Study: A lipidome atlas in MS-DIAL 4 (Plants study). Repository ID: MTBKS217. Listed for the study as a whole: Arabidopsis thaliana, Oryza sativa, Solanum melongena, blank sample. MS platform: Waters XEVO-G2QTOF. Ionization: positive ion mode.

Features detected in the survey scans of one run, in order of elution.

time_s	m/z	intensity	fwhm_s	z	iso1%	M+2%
98	279.161	6.6e2	3	-	-	-
98	537.293	6.0e2	1	-	-	-
98	425.208	3.4e2	2	-	-	-
98	190.955	1.1e3	5	-	-	-
98	804.494	8.2e2	2	-	-	-
98	329.161	5.7e2	2	-	-	-
98	600.424	3.5e2	2	-	-	-
98	825.474	2.1e3	3	1	51	20
98	599.408	8.1e2	3	-	-	-
98	502.370	7.3e2	4	-	-	-
98	280.157	2.9e2	3	-	-	-
98	663.450	2.8e2	2	-	-	-
98	504.316	2.8e2	3	-	-	-
98	799.457	3.1e2	4	-	-	-
99	696.411	3.6e2	2	-	-	-
99	517.293	3.1e2	2	-	-	-
99	1001.581	3.1e2	3	-	-	-
99	982.569	3.0e2	3	-	-	-
99	435.277	2.7e2	3	-	-	-
99	403.230	2.1e3	3	1	26	-
99	400.332	3.8e2	1	-	-	-
99	171.149	1.0e3	2	-	-	-
99	181.120	5.4e2	2	-	-	-
99	619.441	3.9e2	1	-	-	-
99	662.453	3.7e2	5	-	-	-
99	780.557	3.1e2	2	-	-	-
100	803.490	1.3e3	3	-	-	-
100	391.277	1.0e3	3	-	-	-
100	199.169	7.4e2	6	-	-	-
100	419.301	5.1e2	1	-	-	-
100	215.022	3.3e2	2	-	-	-
100	521.338	2.1e3	4	-	-	-
100	618.425	9.8e2	6	-	-	-
100	812.507	4.5e2	1	-	-	-
100	149.933	8.8e2	2	-	-	-
101	302.304	1.3e3	4	-	-	-
101	522.345	1.1e3	1	-	-	-
101	125.108	2.9e2	2	-	-	-
101	397.310	1.1e3	4	-	-	-
101	408.278	8.0e2	2	-	-	-
101	228.234	5.8e2	2	-	-	-
101	275.257	3.6e2	2	-	-	-
101	674.439	3.3e2	2	-	-	-
101	216.035	2.7e2	1	-	-	-
101	458.344	9.2e2	3	1	22	-
101	585.425	6.0e2	3	-	-	-
101	228.198	4.4e2	2	-	-	-
101	539.352	3.3e2	2	-	-	-
101	391.257	7.7e2	3	-	-	-
102	478.293	8.9e2	3	-	-	-
102	300.292	6.5e2	2	-	-	-
102	1034.570	5.5e2	2	-	-	-
102	326.380	3.9e2	1	-	-	-
102	241.197	2.8e2	1	-	-	-
102	398.312	2.8e2	2	-	-	-
102	565.409	2.7e2	3	-	-	-
102	170.131	1.2e3	4	-	-	-
102	392.275	4.7e2	1	-	-	-
102	118.086	4.0e2	2	-	-	-
102	738.527	1.0e3	2	-	-	-
102	538.350	1.0e3	4	-	-	-
102	391.282	1.0e3	1	-	-	-
102	615.387	4.6e2	3	-	-	-
102	408.262	9.3e2	5	-	-	-
102	692.483	3.9e2	2	-	-	-
102	167.104	2.8e2	3	-	-	-
103	619.429	2.3e3	4	1	37	-
103	770.465	3.5e2	1	-	-	-
103	111.093	3.3e2	6	-	-	-
103	810.484	3.1e2	2	-	-	-
103	149.025	7.5e2	11	-	-	-
103	261.241	5.1e2	2	-	-	-
103	251.182	5.5e2	2	-	-	-
103	616.413	4.2e2	3	-	-	-
103	297.236	3.8e2	3	-	-	-
103	738.543	3.7e2	1	-	-	-
103	674.415	3.1e2	3	-	-	-
104	391.268	1.0e3	2	-	-	-
104	600.419	5.2e2	2	-	-	-
104	228.198	4.9e2	2	-	-	-
104	673.424	4.7e2	1	-	-	-
104	633.413	1.2e3	4	-	-	-
104	289.237	2.1e3	4	-	-	-
104	530.370	5.0e2	4	-	-	-
104	279.232	2.9e2	2	-	-	-
104	221.156	2.8e2	3	-	-	-
104	855.483	5.5e2	3	-	-	-
104	504.325	4.9e2	2	-	-	-
104	361.245	2.8e2	3	-	-	-
105	784.472	6.1e2	3	-	-	-
105	812.515	2.9e2	2	-	-	-
105	672.418	1.3e3	2	-	-	-
105	279.163	4.9e2	3	-	-	-
105	290.239	4.9e2	4	-	-	-
105	585.427	4.6e2	1	-	-	-
105	241.205	3.0e2	5	-	-	-
105	370.295	8.0e2	2	-	-	-
105	616.403	7.0e2	3	-	-	-
105	599.396	5.1e2	6	-	-	-
105	391.292	5.0e2	2	-	-	-
105	234.053	3.7e2	2	-	-	-
105	677.366	3.6e2	2	-	-	-
105	227.126	2.9e2	4	-	-	-
105	147.936	1.4e3	2	-	-	-
105	366.252	4.6e2	1	-	-	-
105	648.464	4.5e2	3	-	-	-
106	367.256	2.1e3	2	-	-	-
106	601.421	1.8e3	16	-	-	-
106	114.091	3.4e2	1	-	-	-
106	274.158	8.1e2	2	1	25	-
106	322.275	7.8e2	3	-	-	-
106	118.085	7.2e2	2	-	-	-
106	585.412	3.9e2	2	-	-	-
106	810.509	3.2e2	2	-	-	-
106	111.119	3.2e2	4	-	-	-
106	556.433	2.9e2	2	-	-	-
106	255.232	3.8e2	1	-	-	-
106	205.087	3.6e2	9	-	-	-
106	151.097	3.4e2	4	-	-	-
106	367.263	2.5e3	4	-	-	-
106	183.101	3.4e2	5	-	-	-
107	174.128	1.6e3	4	-	-	-
107	604.447	4.4e2	2	-	-	-
107	630.443	4.3e2	2	-	-	-
107	526.428	3.9e2	2	-	-	-
107	409.262	3.7e2	2	-	-	-
107	149.932	1.3e3	13	-	-	-
107	349.250	1.3e3	4	1	27	-
107	213.183	4.5e2	2	-	-	-
107	215.022	3.7e2	9	-	-	-
107	506.322	3.7e2	4	-	-	-
107	309.238	3.0e2	1	-	-	-
107	634.418	2.9e2	2	-	-	-
108	188.958	1.3e3	55	-	-	-
108	171.149	9.8e2	22	-	-	-
108	585.423	4.1e2	5	-	-	-
108	234.054	3.1e2	7	-	-	-
108	113.071	3.1e2	4	-	-	-
108	442.324	7.7e2	2	-	-	-
108	355.286	4.3e2	3	-	-	-
108	228.193	3.7e2	4	-	-	-
108	199.170	1.1e3	10	-	-	-
108	487.298	9.1e2	4	-	-	-
108	546.355	5.4e2	3	-	-	-
108	488.301	5.3e2	3	-	-	-
108	1051.089	4.1e2	3	-	-	-
108	545.359	3.3e2	6	-	-	-
108	512.417	3.0e2	3	-	-	-
109	836.655	2.0e3	4	-	-	-
109	602.426	8.4e2	11	-	-	-
109	383.325	8.0e2	3	-	-	-
109	600.413	7.3e2	10	-	-	-
109	251.180	3.6e2	4	-	-	-
109	488.293	3.5e2	5	-	-	-
109	632.421	3.3e2	2	-	-	-
109	534.349	3.2e2	3	-	-	-
109	836.252	2.3e3	4	1	20	-
109	836.858	2.2e3	4	-	-	-
109	228.233	1.6e3	4	-	-	-
109	149.931	1.3e3	22	-	-	-
109	837.060	8.4e2	4	-	-	-
109	615.395	5.9e2	3	-	-	-
110	398.290	2.4e3	4	-	-	-
110	1048.323	1.7e3	3	-	-	-
110	839.458	1.4e3	3	-	-	-
110	1392.757	1.2e3	5	3	268	-
110	839.057	7.7e2	6	-	-	-
110	839.652	7.2e2	5	-	-	-
110	399.299	6.8e2	3	-	-	-
110	539.327	4.8e2	3	-	-	-
110	1397.773	4.8e2	3	3	173	-
110	155.973	3.7e2	5	-	-	-
111	228.201	6.1e2	3	-	-	-
111	658.423	5.8e2	6	-	-	-
111	364.163	5.5e2	6	-	-	-
111	811.497	4.0e2	8	-	-	-
112	614.239	2.4e3	5	-	-	-
112	794.508	1.3e3	5	1	57	-
112	792.497	7.9e2	4	-	-	-
112	424.364	5.8e2	4	-	-	-
112	597.404	4.8e2	8	-	-	-
112	619.434	1.6e3	3	-	-	-
112	581.418	9.7e2	3	-	-	-
112	633.416	7.8e2	8	-	-	-
112	114.092	6.5e2	5	-	-	-
112	759.471	5.6e2	6	-	-	-
112	597.417	5.1e2	5	-	-	-
113	743.478	1.6e3	3	-	-	-
113	796.518	1.6e3	3	-	-	-
113	615.403	9.7e2	5	-	-	-
113	279.160	7.3e2	15	-	-	-
113	268.225	7.2e2	3	-	-	-
113	129.103	7.0e2	7	-	-	-
113	171.142	6.8e2	11	-	-	-
113	760.474	5.8e2	3	-	-	-
113	585.430	5.4e2	6	-	-	-
113	364.177	5.2e2	3	-	-	-
113	799.462	4.2e2	2	-	-	-
113	407.278	3.8e2	5	-	-	-
114	812.521	1.6e3	3	1	72	35
